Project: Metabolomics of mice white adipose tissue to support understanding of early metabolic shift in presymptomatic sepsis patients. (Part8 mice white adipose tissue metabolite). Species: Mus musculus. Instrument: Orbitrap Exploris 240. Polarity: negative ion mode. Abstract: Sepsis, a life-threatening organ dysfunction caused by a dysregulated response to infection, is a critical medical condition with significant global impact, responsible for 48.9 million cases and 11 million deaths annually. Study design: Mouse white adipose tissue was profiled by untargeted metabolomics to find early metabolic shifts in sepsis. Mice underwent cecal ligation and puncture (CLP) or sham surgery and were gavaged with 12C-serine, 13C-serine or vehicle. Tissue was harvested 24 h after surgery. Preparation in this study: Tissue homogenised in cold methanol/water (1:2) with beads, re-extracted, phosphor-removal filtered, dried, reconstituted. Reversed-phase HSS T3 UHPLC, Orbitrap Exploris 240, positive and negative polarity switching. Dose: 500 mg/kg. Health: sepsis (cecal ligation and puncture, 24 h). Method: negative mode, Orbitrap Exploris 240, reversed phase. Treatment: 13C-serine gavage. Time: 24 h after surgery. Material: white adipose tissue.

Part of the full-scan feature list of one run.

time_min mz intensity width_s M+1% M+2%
11.94 324.908 3.1e4 4 - -
11.95 318.798 5.1e4 166 - -
11.95 186.888 3.0e4 5 - -
11.96 238.858 4.2e4 77 - -
11.96 327.906 3.4e4 13 - -
11.96 260.902 3.4e4 18 - -
11.96 256.867 3.2e4 7 - -
11.97 136.906 4.2e4 16 - -
11.97 124.891 3.7e4 17 - -
11.97 591.762 3.0e4 6 - -
11.98 579.811 3.2e4 14 - -
11.99 147.939 4.2e4 110 - -
11.99 437.814 3.8e4 4 - -
11.99 333.864 3.7e4 31 - -
11.99 507.876 3.5e4 17 - -
11.99 403.850 3.3e4 7 - -
12.00 202.929 3.3e4 13 - -
12.01 89.941 4.0e4 34 - -
12.03 83.931 5.4e4 19 - -
12.03 126.874 5.3e4 120 - -
12.03 544.819 3.8e4 7 - -
12.03 285.853 3.6e4 15 - -
12.03 142.929 3.5e4 8 - -
12.03 222.841 3.3e4 4 - -
12.04 223.901 1.4e5 21 - -
12.04 219.951 9.5e4 7 - -
12.04 174.952 3.9e4 59 - -
12.04 496.790 3.8e4 75 - -
12.04 203.074 3.6e4 21 - -
12.04 290.890 3.3e4 7 - -
12.05 266.896 3.8e4 17 - -
12.05 538.801 3.7e4 12 - -
12.05 477.778 3.6e4 8 - -
12.06 527.808 3.8e4 9 - -
12.06 451.808 3.6e4 40 - -
12.06 218.952 3.3e4 20 - -
12.06 157.863 3.0e4 32 - -
12.07 320.834 3.8e4 18 - -
12.08 187.098 4.5e4 13 - -
12.08 463.889 3.6e4 10 - -
12.08 174.865 3.0e4 4 - -
12.09 330.899 5.0e4 13 - -
12.09 165.844 4.4e4 59 - -
12.09 182.902 3.4e4 9 - -
12.10 611.717 4.4e4 18 - -
12.10 327.906 4.3e4 20 - -
12.10 860.678 3.7e4 12 - -
12.10 452.923 3.6e4 38 - -
12.11 541.823 3.6e4 8 - -
12.11 324.908 3.3e4 38 - -
12.11 192.890 3.2e4 16 - -
12.11 178.904 3.1e4 10 - -
12.11 256.921 3.1e4 16 - -
12.12 610.810 5.4e4 49 - -
12.12 314.848 3.7e4 16 - -
12.12 678.796 3.2e4 14 - -
12.14 184.890 4.3e4 153 - -
12.14 418.846 3.3e4 8 - -
12.14 344.864 3.1e4 5 - -
12.15 219.951 1.0e5 5 - -
12.15 302.874 4.1e4 25 - -
12.15 214.880 3.6e4 44 - -
12.15 189.940 3.5e4 11 - -
12.15 525.772 3.5e4 9 - -
12.15 407.879 3.3e4 9 - -
12.16 118.993 3.5e4 20 - -
12.16 238.858 3.4e4 17 - -
12.17 556.720 3.3e4 21 - -
12.17 608.736 3.2e4 7 - -
12.17 176.949 3.1e4 9 - -
12.17 591.762 3.0e4 6 - -
12.18 223.901 1.1e5 4 - -
12.18 102.934 8.0e4 8 - -
12.18 596.010 6.4e4 5 - -
12.19 606.039 1.1e5 6 58 27
12.19 511.820 4.9e4 5 - -
12.19 598.008 4.4e4 3 - -
12.19 778.711 4.4e4 40 - -
12.19 248.922 4.0e4 14 - -
12.19 363.882 3.6e4 7 - -
12.19 228.897 3.3e4 11 - -
12.20 330.827 3.3e4 17 - -
12.21 756.740 4.3e4 5 - -
12.21 312.837 3.5e4 5 - -
12.22 136.906 4.2e4 22 - -
12.22 365.884 3.8e4 20 - -
12.22 306.908 3.8e4 28 - -
12.22 141.868 3.5e4 9 - -
12.22 158.893 3.1e4 9 - -
12.23 223.901 1.1e5 9 - -
12.23 219.951 1.0e5 12 - -
12.23 679.705 3.1e4 9 - -
12.24 102.933 7.6e4 5 - -
12.24 224.909 4.8e4 83 - -
12.24 598.854 4.8e4 100 - -
12.24 530.793 3.6e4 5 - -
12.24 202.929 3.4e4 5 - -
12.26 223.951 4.5e4 107 - -
12.26 325.906 3.7e4 44 - -
12.28 690.750 3.3e4 28 - -
12.28 123.911 3.1e4 16 - -
12.29 321.872 3.4e4 11 - -
12.29 146.884 3.3e4 16 - -
12.31 507.876 3.8e4 22 - -
12.31 594.837 3.4e4 11 - -
12.31 330.899 3.3e4 17 - -
12.31 208.977 3.1e4 6 - -
12.31 450.842 3.0e4 16 - -
12.32 462.878 9.0e4 20 - -
12.32 372.901 3.8e4 55 - -
12.33 102.934 9.0e4 5 - -
12.33 417.849 4.2e4 7 - -
12.33 557.814 3.4e4 7 - -
12.33 173.876 3.3e4 7 - -
12.34 237.873 6.0e4 35 - -
12.34 517.780 4.4e4 23 - -
12.34 124.891 3.9e4 41 - -
12.34 488.778 3.7e4 8 - -
12.34 251.915 3.5e4 24 - -
12.34 314.848 3.4e4 5 - -
12.34 256.867 3.3e4 18 - -
12.34 816.710 3.1e4 16 - -
12.35 223.902 1.3e5 22 - -
12.35 518.831 4.4e4 90 - -
12.35 132.923 4.3e4 93 - -
12.35 182.902 3.5e4 28 - -
12.37 406.862 4.6e4 81 - -
12.37 557.871 3.6e4 29 - -
12.37 606.788 3.2e4 5 - -
12.37 766.696 3.1e4 20 - -
12.38 102.934 8.2e4 5 - -
12.39 451.808 3.5e4 5 - -
12.39 290.890 3.3e4 11 - -
12.39 602.765 3.0e4 4 - -
12.40 690.694 3.9e4 7 - -
12.40 394.817 3.6e4 53 - -
12.40 477.141 3.4e4 3 - -
12.41 474.193 1.2e5 7 30 -
12.41 487.170 5.1e4 7 - -
12.41 218.952 3.6e4 14 - -
12.42 464.164 1.9e5 6 26 29
12.42 219.951 1.1e5 9 - -
12.42 456.132 7.9e4 4 - -
12.42 407.879 3.4e4 15 - -
12.42 463.890 3.4e4 6 - -
12.43 454.135 9.4e4 6 - -
12.43 544.819 3.8e4 21 - -
12.43 131.944 3.6e4 8 - -
12.43 678.797 3.3e4 9 - -
12.43 236.920 3.0e4 53 - -
12.44 257.920 4.3e4 94 - -
12.44 189.940 4.0e4 9 - -
12.44 130.984 3.7e4 28 - -
12.44 355.849 3.3e4 7 - -
12.44 494.816 3.0e4 13 - -
12.45 102.934 7.4e4 4 - -
12.45 362.941 4.9e4 64 - -
12.45 414.851 3.6e4 22 - -
12.45 347.841 3.6e4 4 - -
12.45 256.921 3.5e4 14 - -
12.45 155.897 3.4e4 10 - -
12.48 83.931 4.7e4 16 - -
12.48 309.857 4.1e4 67 - -
12.48 343.893 3.7e4 9 - -
12.48 165.894 3.3e4 9 - -
12.48 154.974 3.2e4 44 - -
12.48 348.839 3.1e4 7 - -
12.48 398.887 3.1e4 12 - -
12.48 579.812 3.0e4 22 - -
12.49 557.814 3.1e4 7 - -
12.49 192.890 3.1e4 14 - -
12.50 308.864 3.9e4 12 - -
12.52 102.934 8.0e4 5 - -
12.52 241.914 6.6e4 9 - -
12.52 176.949 4.9e4 32 - -
12.52 266.896 3.4e4 19 - -
12.52 248.922 3.4e4 7 - -
12.53 160.893 5.7e4 12 - -
12.53 186.934 5.1e4 64 - -
12.53 358.841 4.9e4 70 - -
12.53 576.863 4.6e4 168 - -
12.53 221.842 4.2e4 24 - -
12.53 790.695 4.2e4 3 - -
12.53 667.704 3.6e4 16 - -
12.53 679.705 3.4e4 25 - -
12.53 256.868 3.2e4 8 - -
12.53 189.889 3.1e4 7 - -
12.54 162.933 3.5e4 27 - -
12.54 147.935 3.4e4 16 - -
12.54 403.849 3.0e4 11 - -
12.55 793.691 5.2e4 57 - -
12.55 180.919 3.5e4 14 - -
12.55 483.791 3.2e4 7 - -
12.55 517.779 3.1e4 8 - -
12.56 617.767 4.3e4 26 - -
12.56 556.720 3.8e4 65 - -
12.56 350.858 3.3e4 6 - -
12.56 174.961 3.1e4 9 - -
12.57 860.678 3.2e4 8 - -
12.57 276.896 3.1e4 14 - -
12.59 219.951 1.3e5 12 - -
12.59 147.939 4.1e4 67 - -
12.59 519.779 3.9e4 11 - -
12.59 535.807 3.9e4 24 - -
12.59 466.796 3.6e4 12 - -
12.59 136.906 3.6e4 24 - -
12.59 333.864 3.1e4 10 - -
12.60 451.808 3.9e4 10 - -
12.60 238.858 3.5e4 13 - -
12.61 462.877 6.6e4 5 - -
12.61 673.742 4.6e4 109 - -
12.61 616.768 4.5e4 7 - -
12.61 305.870 3.9e4 78 - -
12.61 330.899 3.6e4 5 - -
12.61 538.826 3.5e4 11 - -
12.61 328.891 3.2e4 16 - -
12.61 481.792 3.0e4 7 - -
12.62 516.822 4.0e4 5 - -
12.62 271.874 3.3e4 16 - -
12.63 102.934 9.2e4 7 - -
12.63 624.755 4.9e4 127 - -
12.63 251.938 4.6e4 218 - -
12.63 130.984 4.0e4 9 - -
12.63 493.819 3.6e4 9 - -
12.63 437.814 3.5e4 9 - -
12.63 340.203 3.3e4 5 - -
12.64 147.942 4.7e4 58 - -
12.64 178.904 4.2e4 18 - -
12.64 365.884 3.5e4 7 - -
12.64 744.785 3.4e4 4 - -
12.65 218.952 3.4e4 31 - -
12.66 672.780 3.8e4 23 - -
12.67 669.750 4.5e4 95 - -
12.67 189.889 3.5e4 11 - -
12.67 181.907 3.0e4 11 - -
12.68 166.994 4.8e4 37 - -
12.68 276.896 3.2e4 13 - -
12.69 158.939 4.6e4 86 - -
12.69 165.894 4.6e4 5 - -
12.69 778.711 4.3e4 24 - -
12.69 83.931 4.1e4 8 - -
12.69 426.829 3.6e4 71 - -
12.69 766.695 3.3e4 11 - -
12.69 216.871 3.1e4 8 - -
12.71 308.864 4.6e4 3 - -
12.71 550.799 3.3e4 4 - -
12.71 483.793 3.1e4 5 - -
12.72 219.951 1.1e5 8 - -
12.72 146.884 4.3e4 24 - -
12.72 100.953 4.1e4 38 - -
12.72 606.787 3.2e4 11 - -
12.72 344.864 3.0e4 8 - -
12.73 384.874 4.0e4 69 - -
12.73 192.890 3.6e4 20 - -
12.73 522.777 3.1e4 16 - -
12.74 102.933 7.1e4 5 - -
12.74 250.884 4.5e4 47 - -
12.75 141.936 4.1e4 13 - -
12.75 860.677 3.4e4 4 - -
12.75 750.723 3.3e4 5 - -
12.76 147.947 4.2e4 26 - -
12.76 357.922 4.0e4 24 - -
12.77 462.877 5.8e4 5 - -
12.77 224.909 4.2e4 20 - -
12.78 517.779 3.7e4 11 - -
12.78 319.890 3.4e4 9 - -
12.78 452.923 3.4e4 13 - -
12.78 325.907 3.2e4 17 - -
12.79 157.863 3.6e4 22 - -
12.79 214.880 3.5e4 12 - -
12.79 102.957 3.1e4 5 - -
12.79 404.954 3.1e4 8 - -
12.80 417.849 4.1e4 17 - -
12.80 598.854 4.1e4 42 - -
12.80 204.974 3.6e4 11 - -
12.82 468.816 4.8e4 11 - -
12.82 616.768 3.6e4 13 - -
12.82 541.823 3.5e4 7 - -
12.82 324.846 3.2e4 12 - -
12.83 102.934 7.2e4 6 - -
12.83 756.739 3.6e4 10 - -
12.83 189.940 3.2e4 19 - -
12.84 672.779 4.4e4 3 - -
12.84 594.838 3.5e4 6 - -
12.84 394.817 3.4e4 6 - -
12.84 343.893 3.3e4 9 - -
12.85 219.950 1.1e5 9 - -
12.85 159.887 4.7e4 159 - -
12.85 186.934 3.5e4 11 - -
12.85 264.889 3.1e4 9 - -
12.85 532.810 3.0e4 16 - -
12.86 241.914 4.8e4 30 - -
12.86 127.942 4.8e4 16 - -
12.86 132.923 4.5e4 97 - -
12.86 156.895 4.4e4 39 - -
12.86 89.941 4.0e4 52 - -
12.86 83.931 3.9e4 5 - -
12.86 142.929 3.3e4 5 - -
12.86 167.924 3.1e4 4 - -
12.86 495.791 3.1e4 5 - -
12.87 102.934 6.9e4 3 - -
12.87 342.854 4.4e4 62 - -
12.87 248.922 3.9e4 11 - -
12.87 262.859 3.5e4 16 - -
12.88 515.823 5.8e4 84 - -
12.88 778.710 3.6e4 8 - -
12.88 256.868 3.5e4 29 - -
12.88 525.772 3.4e4 8 - -
12.88 550.799 3.3e4 18 - -
12.88 187.097 3.3e4 13 - -
12.89 223.901 1.2e5 42 - -
12.89 348.839 3.6e4 17 - -
12.89 330.827 3.4e4 7 - -
12.90 327.906 4.0e4 31 - -
12.90 474.781 4.0e4 176 - -
12.90 340.203 3.2e4 10 - -
12.90 318.872 3.1e4 9 - -
12.90 790.696 3.0e4 10 - -
12.91 175.962 6.7e4 10 - -
12.91 178.904 3.7e4 14 - -
12.91 455.787 3.2e4 5 - -
12.91 256.921 3.2e4 6 - -
12.93 209.919 4.7e4 3 - -
12.93 216.871 3.7e4 16 - -
12.94 102.934 7.8e4 4 - -
12.94 667.704 3.7e4 8 - -
12.94 162.934 3.3e4 9 - -
12.94 539.826 3.2e4 32 - -
12.95 308.864 4.3e4 12 - -
12.95 206.855 4.2e4 6 - -
12.95 452.923 3.4e4 8 - -
12.96 118.993 3.6e4 45 - -
12.96 285.853 3.4e4 16 - -
12.97 101.981 4.2e4 67 - -
12.97 266.896 4.0e4 32 - -
12.97 463.890 3.9e4 42 - -
12.97 672.780 3.7e4 5 - -
12.97 522.776 3.6e4 23 - -
12.97 228.897 3.1e4 32 - -
12.97 355.849 3.1e4 7 - -
12.98 557.871 3.0e4 25 - -
12.99 546.194 5.2e4 7 - -
13.00 758.024 6.4e4 5 - -
13.00 475.196 5.3e4 5 - -
13.00 492.108 4.8e4 6 - -
13.00 404.955 4.4e4 5 - -
13.00 501.155 3.9e4 7 - -
13.01 766.054 1.6e5 6 34 26
13.01 487.170 1.2e5 7 32 -
13.01 536.166 1.0e5 7 - -
13.01 429.267 9.7e4 7 - -
13.01 756.025 9.1e4 6 - -
13.01 620.123 5.6e4 5 - -
13.01 517.241 5.5e4 6 - -
13.01 532.151 5.0e4 5 - -
13.01 508.171 4.7e4 4 - -
13.01 462.168 4.3e4 4 - -
13.01 297.925 3.9e4 54 - -
13.01 594.838 3.7e4 20 - -
13.01 756.741 3.2e4 11 - -
13.02 477.141 1.6e5 7 27 43
13.02 526.137 9.3e4 6 - -
13.02 490.112 6.5e4 5 - -
13.02 458.129 5.1e4 6 - -
13.02 452.140 4.2e4 4 - -
13.02 528.134 3.9e4 6 - -
13.02 131.944 3.6e4 16 - -
13.02 538.163 3.2e4 5 - -
13.04 503.156 6.3e4 7 - -
13.04 542.180 4.8e4 5 - -
13.04 407.879 4.0e4 47 - -
13.04 748.724 4.0e4 12 - -
13.04 325.907 3.5e4 14 - -
13.04 764.058 3.2e4 4 - -
13.05 219.951 1.1e5 14 - -
13.05 445.239 4.8e4 7 - -
13.05 538.826 3.4e4 5 - -
13.05 414.850 3.3e4 5 - -
13.06 102.934 7.9e4 13 - -
13.06 130.984 3.1e4 14 - -
13.08 238.858 4.2e4 59 - -
13.09 417.849 3.3e4 18 - -
13.09 398.887 3.3e4 9 - -
13.09 214.880 3.0e4 11 - -
13.10 462.878 7.0e4 16 - -
13.10 206.855 4.5e4 22 - -
13.13 133.907 2.0e5 293 - -
13.13 224.909 4.6e4 12 - -
13.13 231.871 4.0e4 90 - -
13.13 344.864 3.3e4 14 - -
13.14 690.749 4.0e4 36 - -
13.14 119.033 3.1e4 7 - -
13.16 123.911 3.6e4 12 - -
13.16 131.944 3.5e4 10 - -
13.16 348.839 3.4e4 9 - -
13.16 678.796 3.3e4 5 - -
13.17 302.874 4.6e4 49 - -
13.17 606.788 3.4e4 9 - -
13.17 154.974 3.4e4 21 - -
13.18 219.951 1.1e5 12 - -
